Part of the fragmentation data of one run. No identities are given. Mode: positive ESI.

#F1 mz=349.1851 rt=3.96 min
strong (>30%): 347.171 89.060 305.153 303.140 261.130 349.185 99.044 87.046 287.144 133.085 331.173 159.091
medium (5-30%): 217.096 111.044 156.081

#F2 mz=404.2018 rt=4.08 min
strong (>30%): 404.202
medium (5-30%): 401.694 401.195 391.194 347.165 305.156 402.194
weak (<5%): 99.045 207.053 233.068 379.682 349.183 393.212 375.197 331.173 89.060 189.043 277.095 161.064 303.144 69.034 251.078

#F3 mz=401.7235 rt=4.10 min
strong (>30%): 379.180 233.067 391.195 161.066 375.201 183.078 277.095 347.166 349.183 331.173 305.157 251.080 133.086 393.210 260.108 89.061 207.055 282.119 287.146
medium (5-30%): 189.044 87.043 227.104

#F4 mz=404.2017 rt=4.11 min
strong (>30%): 404.202
medium (5-30%): 207.053 401.194 401.697 391.190 349.181 233.071 89.058 402.194 110.071 139.052
weak (<5%): 375.203

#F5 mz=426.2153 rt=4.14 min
strong (>30%): 426.215
medium (5-30%): 423.707 423.206
weak (<5%): 391.191 349.184 347.169 375.198 305.156 424.210 277.096 89.060 133.085 393.212 251.080 233.069 401.194 401.690 205.090 99.044 261.130 419.226 161.065

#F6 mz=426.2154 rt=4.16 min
strong (>30%): 426.215
medium (5-30%): 423.708 423.209 349.182
weak (<5%): 424.212 393.212 277.096 391.191 207.055 305.156 401.692 419.228 331.169 205.090 347.168 233.068 401.187 189.045 375.200 251.082 282.120 155.068

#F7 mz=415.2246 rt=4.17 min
strong (>30%): 89.060 99.043 391.194 133.087 349.188 111.043 347.166 393.205 305.156 303.142 177.113 375.201 261.130
medium (5-30%): 90.063 199.094 195.101

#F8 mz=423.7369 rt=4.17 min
strong (>30%): 133.085 277.095 393.212 391.198 401.194 331.168 375.200 305.150 251.082 347.167 303.144 233.070 84.080 99.044 89.060 111.043 321.121 145.015

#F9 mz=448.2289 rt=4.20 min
strong (>30%): 448.228
medium (5-30%): 445.219 445.722
weak (<5%): 446.223 435.219 437.236 391.193 423.208 133.085 393.210 375.201 305.157 419.225 89.061 233.070 277.096 99.044 349.184 347.168 331.175 282.123 446.726

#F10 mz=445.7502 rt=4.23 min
strong (>30%): 423.706 111.044 375.196 277.096 437.238 233.071 347.178 89.060 349.190 435.227 183.079 391.196 137.062 99.043 419.221 303.144 155.069 251.081 321.121 161.064 163.029 282.120

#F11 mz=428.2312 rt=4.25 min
strong (>30%): 428.231
medium (5-30%): 425.219 425.723 426.223 89.060 133.082 251.079 426.721
weak (<5%): 177.110 196.084 205.094

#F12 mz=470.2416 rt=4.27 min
strong (>30%): 470.241
medium (5-30%): 467.230 467.737
weak (<5%): 89.060 437.232 468.233 393.207 445.221 435.216 133.085 99.043 349.185 347.170 207.056 391.197 419.222 468.734 305.158 251.081 231.120 233.068 423.207

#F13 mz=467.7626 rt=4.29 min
strong (>30%): 110.069 231.124 435.221 349.183 99.047 445.224 129.101 133.082 132.101 391.183 177.109 458.290 86.097 89.059 303.143 419.226 416.500 115.086 331.171 261.128 437.231

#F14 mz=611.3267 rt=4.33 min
strong (>30%): 611.325
medium (5-30%): 608.316 608.818 609.317
weak (<5%): 133.085 437.234 393.208 89.060 609.819 305.156 586.305 349.183 481.261 261.129 177.111 586.806 217.107 243.120 525.288 155.070 111.044 137.059

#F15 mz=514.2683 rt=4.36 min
strong (>30%): 514.268
medium (5-30%): 511.257
weak (<5%): 511.757 481.266 133.087 479.244 349.187 512.261 99.043 419.220 435.221 437.238 144.077 512.763 89.058 391.194 393.211 436.223 347.169 177.112 480.245 155.070

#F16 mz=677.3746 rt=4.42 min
strong (>30%): 674.355 674.857 675.360
medium (5-30%): 133.085 89.060 177.111 675.860 481.262 437.236 349.183 525.290 393.209
weak (<5%): 305.157 261.129 375.201 155.069 331.174 652.343 87.044 217.105 419.232 652.841

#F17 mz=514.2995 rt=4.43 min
strong (>30%): 89.060 133.085 177.111 251.076 277.099 87.047 221.136 511.261 491.755 459.693 233.069 384.443
medium (5-30%): 122.067

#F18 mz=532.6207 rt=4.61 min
strong (>30%): 532.617 530.610 530.945 481.263 437.237 525.289 133.085 89.060
medium (5-30%): 393.208 349.181 177.112 305.157 261.130 482.262 438.243 526.294 277.094 111.043 233.068 217.104 503.245 350.191

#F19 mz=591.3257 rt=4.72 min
strong (>30%): 591.319 589.311 589.646 133.085 89.059 525.288 569.314
medium (5-30%): 437.235 481.261 393.211 177.111 349.185 482.265 526.287 261.131 570.319 305.154 144.075 155.069 438.238 175.094 111.045

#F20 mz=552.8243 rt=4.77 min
strong (>30%): 193.096 136.075
medium (5-30%): 86.097 401.288 221.091 288.198 371.188 258.105 215.141 334.175 514.366 271.175 194.100 137.076 529.349 243.132 253.168 240.097 353.185 242.149 175.119 241.099

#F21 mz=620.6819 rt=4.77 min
strong (>30%): 540.005 477.989 558.017
medium (5-30%): 475.994 455.987 393.972 415.971 413.977 618.663 133.085 618.999 541.009 331.954 525.289 569.313 481.261 351.960 89.060 393.207 437.235 457.982 613.342

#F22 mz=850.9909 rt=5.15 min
strong (>30%): 437.204 409.208 338.134 169.133 231.170 441.308 211.143 550.291
medium (5-30%): 438.204 183.148 86.097 410.207 607.308 324.228 339.139 197.128 679.370 232.171 735.909 442.312 630.839 683.396

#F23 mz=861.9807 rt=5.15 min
strong (>30%): 861.982
medium (5-30%): 169.134 231.171 437.200 813.446 812.437
weak (<5%): 742.454 741.939 441.305 409.209

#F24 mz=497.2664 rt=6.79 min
strong (>30%): 473.197 457.233 361.273 337.273
medium (5-30%): 474.201 455.187 330.278 458.234 337.203 195.002 439.221 203.180 228.977 479.186 154.941 136.930 377.267 475.196 129.054 210.966 120.964 175.147

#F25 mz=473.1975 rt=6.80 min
strong (>30%): 337.273 306.279
medium (5-30%): 473.197 95.084 471.329 337.210 263.236 98.984 155.009 172.951
weak (<5%): 216.065 109.098 93.069 137.134 417.171

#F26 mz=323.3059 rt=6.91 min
strong (>30%): 323.307 305.295
medium (5-30%): 306.297 157.538
weak (<5%): 166.544

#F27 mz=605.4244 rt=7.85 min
strong (>30%): 605.422
weak (<5%): 184.071

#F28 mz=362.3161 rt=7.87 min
strong (>30%): 362.317
medium (5-30%): 126.065 139.073 292.300
weak (<5%): 152.084 334.324 138.065 124.049

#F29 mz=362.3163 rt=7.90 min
strong (>30%): 362.316
medium (5-30%): 139.074 292.302
weak (<5%): 138.063 126.064 152.082 140.078

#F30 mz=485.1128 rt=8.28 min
strong (>30%): 485.111
medium (5-30%): 482.400
weak (<5%): 300.068

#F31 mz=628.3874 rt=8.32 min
strong (>30%): 628.391
medium (5-30%): 283.265 284.265 625.382

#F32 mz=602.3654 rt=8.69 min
strong (>30%): 602.364
medium (5-30%): 309.279
weak (<5%): 599.439

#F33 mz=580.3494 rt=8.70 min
strong (>30%): 580.350
medium (5-30%): 309.279
weak (<5%): 310.285

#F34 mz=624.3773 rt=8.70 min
strong (>30%): 622.029
medium (5-30%): 540.007
weak (<5%): 477.989 558.016 455.986 393.972 475.992 415.970 413.976 541.007 331.955

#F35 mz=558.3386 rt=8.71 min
strong (>30%): 558.338
medium (5-30%): 309.277
weak (<5%): 310.279 555.324

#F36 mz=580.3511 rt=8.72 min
strong (>30%): 580.352
medium (5-30%): 309.281

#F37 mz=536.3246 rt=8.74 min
strong (>30%): 536.325
medium (5-30%): 309.277
weak (<5%): 310.283 214.115

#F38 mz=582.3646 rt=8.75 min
strong (>30%): 582.365
medium (5-30%): 309.279
weak (<5%): 310.284 580.359

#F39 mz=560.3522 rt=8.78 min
strong (>30%): 560.351
medium (5-30%): 309.276
weak (<5%): 558.336 310.311

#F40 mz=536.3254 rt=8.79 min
strong (>30%): 309.279 310.287 282.282 536.330

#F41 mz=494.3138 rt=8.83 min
strong (>30%): 494.316
medium (5-30%): 309.276 83.087

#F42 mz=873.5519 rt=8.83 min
strong (>30%): 873.555
medium (5-30%): 184.072

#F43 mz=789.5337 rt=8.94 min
strong (>30%): 789.534 184.073
medium (5-30%): 786.512
weak (<5%): 185.067

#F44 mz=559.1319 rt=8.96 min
strong (>30%): 559.130
medium (5-30%): 357.067
weak (<5%): 301.061 223.064 226.043 299.063 225.042 224.057 300.069 355.068 283.050 287.003

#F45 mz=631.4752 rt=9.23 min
strong (>30%): 631.474
medium (5-30%): 411.346

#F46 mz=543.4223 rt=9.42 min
strong (>30%): 543.422
weak (<5%): 528.478

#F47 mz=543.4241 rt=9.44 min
strong (>30%): 543.423
weak (<5%): 528.470

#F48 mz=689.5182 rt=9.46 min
strong (>30%): 689.518
weak (<5%): 685.957

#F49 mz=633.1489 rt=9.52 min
strong (>30%): 633.149
medium (5-30%): 357.067
weak (<5%): 355.073 356.071 358.070 301.058 287.005 225.058 223.064 299.061 285.006 411.346 281.050 298.083 361.029 431.085 149.044

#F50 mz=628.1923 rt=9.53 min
strong (>30%): 355.070 223.062 285.009 299.061 356.069
medium (5-30%): 225.044 371.101 359.029 357.070 266.997 281.051 429.086 297.081 300.061 372.103 224.063 301.060 286.005 373.098 341.014 167.055 430.088

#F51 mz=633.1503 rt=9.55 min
strong (>30%): 633.150
medium (5-30%): 357.069
weak (<5%): 223.063 300.057 225.061 355.065 301.060 356.071 373.099 361.026 358.073 359.023

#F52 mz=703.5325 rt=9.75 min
strong (>30%): 703.531
weak (<5%): 184.068 284.814 365.100

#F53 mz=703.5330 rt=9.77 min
strong (>30%): 703.533
medium (5-30%): 365.102
weak (<5%): 184.072

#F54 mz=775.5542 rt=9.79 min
strong (>30%): 775.554
medium (5-30%): 184.073
weak (<5%): 633.505

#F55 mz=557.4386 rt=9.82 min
strong (>30%): 557.438
medium (5-30%): 184.886
weak (<5%): 284.813

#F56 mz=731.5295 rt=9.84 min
strong (>30%): 731.530
medium (5-30%): 184.071
weak (<5%): 227.199

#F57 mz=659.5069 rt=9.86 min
strong (>30%): 659.508
weak (<5%): 284.818

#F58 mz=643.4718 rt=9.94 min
strong (>30%): 643.476
weak (<5%): 184.888

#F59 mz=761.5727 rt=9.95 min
strong (>30%): 761.577 184.074
medium (5-30%): 185.074 758.523
weak (<5%): 284.812

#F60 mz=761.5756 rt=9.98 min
strong (>30%): 761.577 184.073
medium (5-30%): 185.079
weak (<5%): 284.816

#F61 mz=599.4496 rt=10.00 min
strong (>30%): 599.449
weak (<5%): 184.889 284.817

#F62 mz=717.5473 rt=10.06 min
strong (>30%): 717.548 575.506
medium (5-30%): 576.510 284.811 577.503

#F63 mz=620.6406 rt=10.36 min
strong (>30%): 540.005 558.017 477.988
medium (5-30%): 393.970 475.992 455.985 415.971 413.976 541.006 331.954 289.942 351.957 478.990 353.958 284.813
weak (<5%): 333.947 618.431 395.964 618.933 291.937 559.017 373.968

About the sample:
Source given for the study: food metagenome
Instrument: maXis
Method: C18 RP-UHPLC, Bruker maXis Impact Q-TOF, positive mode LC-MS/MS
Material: food and beverage
Extract: ethanol
Data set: Global Foodomics dataset 3500
MassIVE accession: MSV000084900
